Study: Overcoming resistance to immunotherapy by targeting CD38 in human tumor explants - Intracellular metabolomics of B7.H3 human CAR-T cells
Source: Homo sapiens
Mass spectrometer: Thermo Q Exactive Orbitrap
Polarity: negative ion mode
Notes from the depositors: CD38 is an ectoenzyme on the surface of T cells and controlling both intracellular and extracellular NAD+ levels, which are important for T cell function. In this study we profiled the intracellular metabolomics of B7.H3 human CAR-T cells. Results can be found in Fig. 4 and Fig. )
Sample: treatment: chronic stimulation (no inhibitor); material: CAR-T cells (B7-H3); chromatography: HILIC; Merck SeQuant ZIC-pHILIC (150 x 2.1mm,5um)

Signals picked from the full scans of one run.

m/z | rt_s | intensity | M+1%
754.753 | 1060 | 2.2e6 | -
228.931 | 1061 | 2.9e8 | -
440.860 | 1061 | 1.3e8 | 5
824.726 | 1061 | 7.8e7 | -
546.823 | 1061 | 5.3e7 | -
930.691 | 1061 | 4.5e7 | 13
791.741 | 1061 | 3.0e7 | -
686.278 | 1061 | 8.8e6 | 60
719.765 | 1061 | 7.4e6 | 12
145.983 | 1061 | 5.1e6 | -
931.025 | 1061 | 3.1e6 | -
296.907 | 1061 | 3.0e6 | -
580.812 | 1061 | 2.6e6 | -
803.405 | 1061 | 2.6e6 | -
91.639 | 1061 | 2.4e6 | -
91.637 | 1061 | 2.1e6 | -
206.949 | 1062 | 2.3e7 | -
944.023 | 1062 | 7.0e6 | -
845.226 | 1062 | 5.1e6 | -
873.714 | 1062 | 3.9e6 | -
277.924 | 1062 | 2.5e6 | -
401.369 | 1063 | 1.4e7 | -
666.781 | 1063 | 5.5e6 | -
295.405 | 1063 | 3.3e6 | -
312.913 | 1064 | 3.6e7 | 4
401.870 | 1064 | 1.8e7 | -
613.800 | 1064 | 9.4e6 | -
507.834 | 1064 | 6.0e6 | -
400.895 | 1064 | 2.1e6 | -
294.903 | 1065 | 1.7e8 | 4
335.899 | 1065 | 1.0e7 | -
484.849 | 1065 | 6.1e6 | -
792.743 | 1065 | 3.8e6 | -
580.312 | 1065 | 3.4e6 | -
817.400 | 1065 | 2.3e6 | -
228.919 | 1065 | 2.1e6 | -
246.942 | 1066 | 4.7e6 | -
684.109 | 1066 | 2.1e6 | -
269.927 | 1068 | 3.5e6 | -
164.964 | 1068 | 3.5e6 | -
896.039 | 1068 | 2.1e6 | -
188.939 | 1069 | 7.4e7 | -
229.935 | 1069 | 7.8e6 | -
402.871 | 1070 | 5.8e6 | -
162.967 | 1070 | 2.4e6 | -
202.952 | 1071 | 1.2e7 | -
80.012 | 1073 | 1.7e7 | -
140.978 | 1076 | 2.3e7 | 2
726.749 | 1076 | 2.5e6 | -
567.801 | 1076 | 2.1e6 | -
620.784 | 1077 | 2.9e6 | 21
640.780 | 1077 | 2.4e6 | 35
355.872 | 1078 | 5.0e6 | -
673.768 | 1078 | 2.9e6 | 21
522.805 | 1079 | 3.0e6 | -
350.870 | 1080 | 7.3e6 | -
408.854 | 1080 | 6.0e6 | -
375.868 | 1080 | 4.4e6 | 12
693.763 | 1080 | 2.8e6 | -
244.905 | 1081 | 8.0e6 | 3
416.841 | 1081 | 7.4e6 | -
310.877 | 1081 | 6.5e6 | 6
456.834 | 1081 | 5.3e6 | -
628.771 | 1081 | 2.5e6 | -
562.799 | 1081 | 2.1e6 | -
80.012 | 1082 | 7.4e6 | -
204.913 | 1082 | 4.9e6 | -
144.975 | 1085 | 8.3e6 | 3
178.934 | 1087 | 3.5e6 | -
94.980 | 1094 | 1.1e7 | -
80.012 | 1097 | 3.0e6 | -
94.980 | 1101 | 1.2e7 | -
94.980 | 1124 | 1.1e7 | -
94.980 | 1186 | 1.4e7 | -
94.980 | 1195 | 1.0e7 | -
